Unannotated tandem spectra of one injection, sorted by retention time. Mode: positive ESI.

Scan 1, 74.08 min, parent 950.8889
528.7267 2
551.7274 2
581.8291 2
583.7416 2
594.9670 2
616.6852 1
623.6923 2
625.5500 3
626.9730 2
627.6235 2
629.8563 2
637.8503 4
649.1113 2
649.9139 3
651.7142 100
652.6901 2
653.8275 2
663.9405 2
668.8237 2
676.7825 2
677.7970 10
691.8276 3
705.9232 2
729.0242 1
819.0936 2
820.1427 4
891.6348 2
894.9136 1
904.1487 2
905.1400 2
915.8594 2
922.1008 3
923.1042 2
931.6107 2
932.8484 21
934.0573 20

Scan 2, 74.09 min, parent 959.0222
356.1731 2
538.7485 1
575.5161 3
603.6158 19
604.6958 1
605.7379 4
607.6619 2
629.7897 2
630.8330 2
631.6968 19
632.7997 2
633.7516 7
634.8499 1
635.6189 1
657.7167 13
658.7548 2
659.6937 41
660.3674 1
661.6306 2
674.7155 2
675.7290 3
676.7786 1
677.8147 1
685.7257 3
687.7982 3
702.8262 1
866.1602 1
885.3102 2
899.0190 2
906.1268 10
913.0875 2
924.0923 100
925.1321 4
940.5194 2
941.3027 22
942.1157 57

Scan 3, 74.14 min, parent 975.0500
563.5901 2
577.6317 5
591.5660 5
603.7034 3
605.6775 7
607.6754 3
618.7533 3
647.9509 4
649.7706 2
651.8348 4
653.8313 2
673.7460 9
674.7430 4
675.7140 19
689.8518 7
690.7677 4
691.7770 3
701.8745 6
717.8325 7
718.9156 3
897.9540 2
899.6936 5
912.1456 6
914.4022 4
915.0994 3
917.0637 2
918.6910 2
922.1453 15
932.2600 2
939.5906 7
940.2379 51
947.3137 3
956.3661 3
957.1884 45
958.1543 100
959.1161 3

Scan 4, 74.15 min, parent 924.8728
559.8152 6
560.7076 7
601.6080 33
603.5277 41
604.6031 5
614.6355 6
623.6432 8
625.6912 36
627.7523 12
629.7314 10
641.1322 5
641.8273 8
642.7625 14
651.8561 22
653.7445 8
670.9932 7
687.0920 6
781.9258 5
784.7953 5
792.4480 5
827.1521 8
839.0525 5
851.0107 5
852.8352 6
865.0117 18
865.9401 5
866.8159 5
867.8533 11
880.1759 6
890.0774 12
894.6610 5
897.1772 10
906.2008 35
907.1216 100
907.9515 93
916.4658 5

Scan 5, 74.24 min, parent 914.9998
284.2714 4
574.8008 2
577.7245 4
578.6102 3
588.9453 3
589.6677 4
591.7410 2
592.7856 3
598.6498 2
601.6584 4
603.7557 6
615.7202 12
617.6496 4
629.8219 5
630.8685 4
631.8644 3
646.8153 3
648.7646 4
657.7148 2
666.8433 4
775.0499 2
789.1190 4
817.0750 8
826.8018 2
831.1438 5
854.9667 7
857.0172 10
859.0752 5
868.9873 3
873.1838 5
879.1157 10
880.1154 36
883.0447 8
897.0405 100
898.0438 96
898.6771 5

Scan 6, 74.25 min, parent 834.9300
283.2634 5
355.0699 13
356.2733 13
357.2108 7
465.5139 10
466.5295 16
533.6841 5
535.6898 19
538.7268 5
549.6512 13
561.5775 5
563.7516 19
575.6814 6
576.8624 6
579.7645 5
589.5511 9
591.7170 5
603.8489 6
636.7667 9
638.9476 5
662.8108 7
680.9087 100
704.9796 7
715.0667 5
742.8500 5
774.7832 22
775.7646 19
776.7833 15
786.9927 6
788.9215 7
789.8419 5
791.3523 5
792.2783 6
799.7992 6
816.9485 63
817.9149 53

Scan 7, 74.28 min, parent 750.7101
184.1084 6
361.3214 14
364.4353 9
369.4160 49
390.2767 65
428.6780 6
512.8052 5
562.8951 5
576.8113 25
591.0323 8
604.2172 9
604.8816 10
609.6844 5
619.5825 5
620.6890 5
632.7504 16
635.1671 4
650.9213 11
660.9835 12
662.7745 10
673.9337 8
681.1450 7
688.8888 5
690.6694 21
691.7169 7
694.8787 6
704.8732 13
705.7935 4
706.9661 5
707.7194 34
708.7711 10
715.9004 6
718.8857 9
720.7543 5
732.6758 100
733.8247 37

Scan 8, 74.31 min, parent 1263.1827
259.1779 5
303.2422 5
305.3754 5
311.3621 4
422.5086 6
450.3496 9
475.5586 7
477.4387 7
576.7114 6
587.6737 5
590.8016 4
626.8859 5
645.6311 7
646.9335 5
651.5023 5
657.0174 6
658.7004 4
686.8422 6
701.8492 5
735.9534 5
889.0878 5
960.1420 7
1078.5809 5
1125.4608 5
1150.3096 8
1179.4723 5
1189.5546 4
1204.5211 6
1205.5472 5
1206.6821 10
1218.4906 6
1228.4211 19
1234.1344 7
1246.5183 62
1247.4589 100
1252.7751 8

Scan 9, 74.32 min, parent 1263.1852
421.5107 4
455.4282 6
463.4960 4
515.5739 7
517.5072 4
529.8822 4
551.6132 3
613.5945 4
643.8203 5
658.5858 7
701.7131 6
749.9046 5
755.8412 4
790.0844 4
805.9017 3
815.9556 5
820.0308 5
874.3992 3
954.0613 4
964.3304 5
968.3223 4
1024.0997 4
1036.3137 4
1064.1489 4
1096.3215 6
1122.3530 5
1163.3955 3
1164.5394 4
1201.5734 3
1206.1545 4
1207.3866 5
1233.2599 4
1244.4131 8
1245.4064 34
1246.3820 100
1247.1372 4

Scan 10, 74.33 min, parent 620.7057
620.2678 15
620.8968 100

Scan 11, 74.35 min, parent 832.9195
154.0901 4
184.0732 100
185.0760 10
277.9588 4
330.7672 4
330.8204 4
333.9807 4
352.9584 4
427.7681 5
526.1946 4
565.4075 5
600.7073 4
620.7065 6
704.0760 5
814.9099 6
832.9226 41

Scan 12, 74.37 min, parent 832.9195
184.0763 14
281.1590 5
355.1945 21
430.3000 5
465.5058 11
503.2816 7
504.4022 4
508.6086 5
548.7713 6
550.5013 4
552.8989 10
561.3826 4
562.6736 5
563.8445 6
576.7381 9
577.8824 6
581.5714 5
590.6901 10
594.7161 4
618.9745 5
647.7542 14
669.3726 5
684.3217 5
703.0071 5
730.9872 6
745.7714 7
754.7950 9
772.9126 21
774.4808 11
789.0818 4
796.9814 7
797.8712 5
798.7764 7
803.2819 4
815.1266 82
816.1156 100

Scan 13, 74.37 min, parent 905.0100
576.8031 2
577.6050 11
578.5459 1
579.7053 3
602.6326 1
603.6445 49
604.6532 19
605.6486 100
606.6299 3
607.7034 2
631.6802 10
632.6763 1
844.6506 1
869.9900 2
886.5042 3
887.5439 8
888.1742 39

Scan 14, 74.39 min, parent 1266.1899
353.3992 3
558.8979 3
560.7626 3
577.3506 4
606.1747 3
614.7297 5
619.7081 3
668.9182 4
683.9005 3
685.7693 5
703.0879 3
705.6206 3
737.0678 3
787.7671 4
852.7644 3
889.0748 4
957.0518 4
993.5452 3
998.1107 3
1000.2614 3
1067.6389 3
1104.3920 4
1118.2380 4
1123.7430 4
1134.2540 4
1162.6827 4
1167.5118 3
1178.4485 4
1190.4365 3
1204.4401 5
1206.5088 24
1207.4364 4
1236.1465 14
1247.6770 10
1248.4027 52
1249.4178 100

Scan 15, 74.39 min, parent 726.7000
95.0855 3
106.9008 2
109.1009 3
118.1229 5
119.1253 2
123.1176 2
143.9036 2
217.1809 2
241.8648 2
251.7555 2
251.9557 2
260.7727 2
268.8806 2
337.2731 36
339.2900 4
361.1903 2
363.2892 28
364.2593 5
382.3183 2
382.4284 2
390.2775 5
482.1053 2
595.6719 3
608.6683 19
609.6729 100

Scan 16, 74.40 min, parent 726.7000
337.2821 7
339.4108 2
357.4233 2
359.3775 3
363.3017 11
364.2741 31
369.4197 3
371.3982 6
388.3893 6
390.3654 30
391.1803 2
453.4333 3
580.7370 3
581.7773 6
585.6843 3
595.7295 5
606.6289 2
608.7722 36
609.7972 100
610.7086 3
611.6653 2
628.7544 4
650.7369 2
655.2329 2
666.6298 3
667.6047 3
668.5850 5
669.6117 2
684.7472 2
690.6029 3
691.5093 2
694.8683 2
708.1246 8
708.7605 24
709.6466 15
710.6649 2

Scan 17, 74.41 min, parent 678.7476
272.2819 100
273.2505 3
300.3208 46
310.3412 8
314.3097 1
338.3761 21
339.3841 3
340.4135 18
356.4093 34
394.4482 1
506.7558 2
520.6967 2
524.6585 1
548.7076 3
590.8137 4
618.6412 2
620.6837 1
622.8311 2
634.8120 3
643.7243 1
660.0932 2
660.9349 20
661.6897 13

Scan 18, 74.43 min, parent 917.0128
342.3394 4
356.2021 4
537.7116 2
548.6825 2
563.4957 2
565.6612 2
589.6259 5
591.7231 3
592.6943 1
594.6976 2
603.6929 14
605.7158 3
615.7976 5
617.6130 29
619.7805 3
622.4662 1
629.7407 2
631.7541 3
632.9645 3
643.6106 2
648.9222 2
660.9257 2
797.0498 2
819.1781 2
829.0721 2
855.1707 1
856.8757 8
859.0668 3
873.0101 2
881.1177 5
882.1527 16
883.5902 3
898.4978 7
899.1588 49
900.0807 100
900.8937 2

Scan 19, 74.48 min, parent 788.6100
184.0350 100
184.9421 7
504.4751 2
506.5459 1
518.7047 2
519.6931 3
520.7740 2
521.7186 1
522.6885 4
524.4437 2
532.7579 2
533.6818 2
534.6725 2
603.6183 17
647.6671 1
664.8291 2
690.7649 1
728.8755 2
730.7777 4
746.9702 1
752.1038 1
752.8890 1
753.8632 2
769.8333 10
770.8713 23
771.8667 4

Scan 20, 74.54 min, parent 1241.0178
584.5275 5
609.6718 4
610.7230 4
635.8184 10
638.7979 6
650.7002 5
654.5253 6
677.4346 4
680.7617 4
729.1071 4
811.9563 5
929.1417 6
930.0941 4
958.8636 4
972.1362 5
975.0028 8
986.6322 9
993.4036 4
994.2029 4
1035.1686 4
1041.3224 5
1054.6586 4
1064.5504 4
1075.3860 4
1121.9005 4
1125.4657 5
1181.3413 9
1182.5782 4
1183.3574 4
1185.5946 5
1197.4324 5
1202.9724 4
1205.2008 7
1206.4215 5
1208.5117 4
1223.3687 100

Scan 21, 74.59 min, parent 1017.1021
217.0621 6
574.7401 4
577.6726 17
579.6104 6
603.7104 20
604.6714 16
605.7631 33
631.8615 15
677.6580 5
689.8261 17
693.8448 5
697.4872 4
715.8156 40
716.8481 20
717.8665 73
735.3971 4
743.9131 13
768.1027 4
793.1243 4
817.9690 5
855.7882 5
873.7655 7
899.0172 5
924.1415 4
944.0032 6
957.1785 14
960.2170 5
961.9301 7
963.7802 16
964.4330 11
973.9150 5
981.2327 15
982.3312 36
999.3225 100
1000.2131 95
1001.2615 4

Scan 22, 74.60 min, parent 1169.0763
294.2493 5
354.4279 4
468.4193 6
552.4407 4
590.6274 4
591.6241 3
799.1492 4
802.9180 10
808.8370 5
831.1104 6
864.1140 4
901.2366 3
902.9573 4
906.1382 5
912.4054 13
913.1134 40
929.1370 6
931.0663 6
983.8094 4
1004.0798 10
1050.2267 4
1085.4836 5
1091.2625 4
1093.3030 5
1107.1862 4
1109.3209 12
1110.4197 4
1116.4785 4
1121.4368 6
1133.4637 7
1136.4437 5
1139.7882 10
1142.0920 14
1151.3547 100
1152.2726 12
1157.7281 6

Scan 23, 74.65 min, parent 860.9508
114.0135 4
141.1303 4
184.0732 52
229.8116 4
287.7200 4
356.3891 13
375.9995 4
418.8170 4
662.6859 4
729.2595 6
801.2895 5
860.9545 100

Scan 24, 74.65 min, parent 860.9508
300.3388 2
505.7142 1
520.6974 2
536.6547 2
561.6326 3
575.7030 4
576.9425 3
577.7590 3
578.6695 2
580.7889 2
589.7588 4
592.9335 1
603.6518 2
604.6965 2
608.5798 3
675.8871 2
772.9629 1
785.1985 2
786.5612 1
787.5781 1
800.8793 1
801.6703 2
802.7625 1
814.9696 5
825.0077 2
826.0919 3
830.5807 1
842.9692 39
844.0328 100
844.8315 2

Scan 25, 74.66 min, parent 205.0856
95.0998 3
127.1442 3
130.1382 4
134.0785 3
136.9408 2
143.0997 3
147.1141 3
149.1006 100
159.1735 14
162.1451 7
177.2283 13
186.2035 4
187.1807 58
188.0491 19

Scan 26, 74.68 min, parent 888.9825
340.2344 2
548.8654 2
563.7863 3
575.7097 3
576.8528 6
577.7588 4
578.8177 2
589.6219 33
590.9051 4
591.8022 3
592.5616 4
594.8298 2
603.6404 26
604.6942 5
606.5922 2
617.7400 3
632.8625 3
660.9783 2
769.9636 2
787.5922 3
828.9825 5
829.8008 4
831.0381 3
832.1682 2
843.1028 3
844.3889 2
845.0569 4
845.9602 2
852.9113 5
854.1133 3
855.1152 2
859.0227 2
871.0480 59
872.0706 100

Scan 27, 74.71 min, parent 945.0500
183.2070 1
197.1181 1
356.2913 3
383.4681 1
589.6927 2
603.6802 2
605.8179 1
617.8834 2
622.8756 1
629.7421 3
631.7193 4
643.7792 2
645.6794 4
650.8925 2
659.7502 1
662.8282 1
673.7997 1
688.7644 2
733.9626 1
843.0175 1
867.0957 1
884.1520 2
885.2410 4
886.9906 2
887.7903 1
898.9980 2
900.2047 3
901.1177 1
902.2417 1
909.4240 2
910.2500 4
913.0961 2
927.0317 39
928.1091 100
929.2238 1
936.4199 1

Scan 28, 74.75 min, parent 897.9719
184.0543 5
379.4615 4
393.4370 5
491.6551 4
505.7240 3
519.6836 6
533.6335 5
547.6621 6
561.7893 5
575.7765 8
589.8103 8
603.7225 8
617.8003 9
631.8672 7
645.8864 11
659.8423 9
673.7344 11
687.8193 10
701.9126 10
715.7999 9
729.9329 10
743.9302 9
758.0194 8
771.9451 12
785.9951 7
795.9232 4
800.0540 6
813.9175 11
828.0428 9
837.9886 4
840.0474 6
842.1550 12
869.2509 4
871.2023 7
880.0726 100
881.1223 13

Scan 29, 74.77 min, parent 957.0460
340.4048 2
564.7880 2
601.4976 4
603.7707 9
604.7061 3
605.7799 16
619.9359 2
629.7666 14
630.8719 3
631.7172 15
633.8447 6
647.7974 2
655.8114 13
656.8445 4
657.7443 38
658.7937 2
659.8548 5
673.6974 16
674.7835 5
675.8641 9
701.8286 4
789.1919 2
859.1952 4
897.1824 7
899.2057 8
900.1658 2
901.1473 3
907.3368 2
913.8348 3
915.1562 3
921.3457 9
922.1971 32
925.3094 3
939.0287 65
940.0977 100
941.1191 4

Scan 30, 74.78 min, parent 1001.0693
243.1625 6
323.2377 4
538.8234 8
580.6547 7
603.6319 6
617.0350 4
630.4302 3
632.4420 8
672.8005 4
673.8832 6
677.7847 4
681.7366 4
701.7134 16
715.8730 3
727.9332 4
747.0586 3
809.0503 4
837.6165 3
886.9719 4
913.2905 3
927.4006 12
941.0131 14
941.8485 4
942.9731 3
948.2986 8
951.0222 4
951.9778 4
955.1494 8
958.5798 7
959.2542 4
965.1272 26
966.1888 100
969.2728 11
983.1475 80
984.1456 60
984.9236 8

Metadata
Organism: Homo sapiens
MS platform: LTQ Orbitrap Velos
Material: primary human airway epithelial cells
Method: lipidomics, positive mode, LC-MS/MS, LTQ Orbitrap Velos
Time: 12 h
Treatment: icMERS-CoV infection
Extract: MPLEx chloroform/methanol, lipid phase
Study: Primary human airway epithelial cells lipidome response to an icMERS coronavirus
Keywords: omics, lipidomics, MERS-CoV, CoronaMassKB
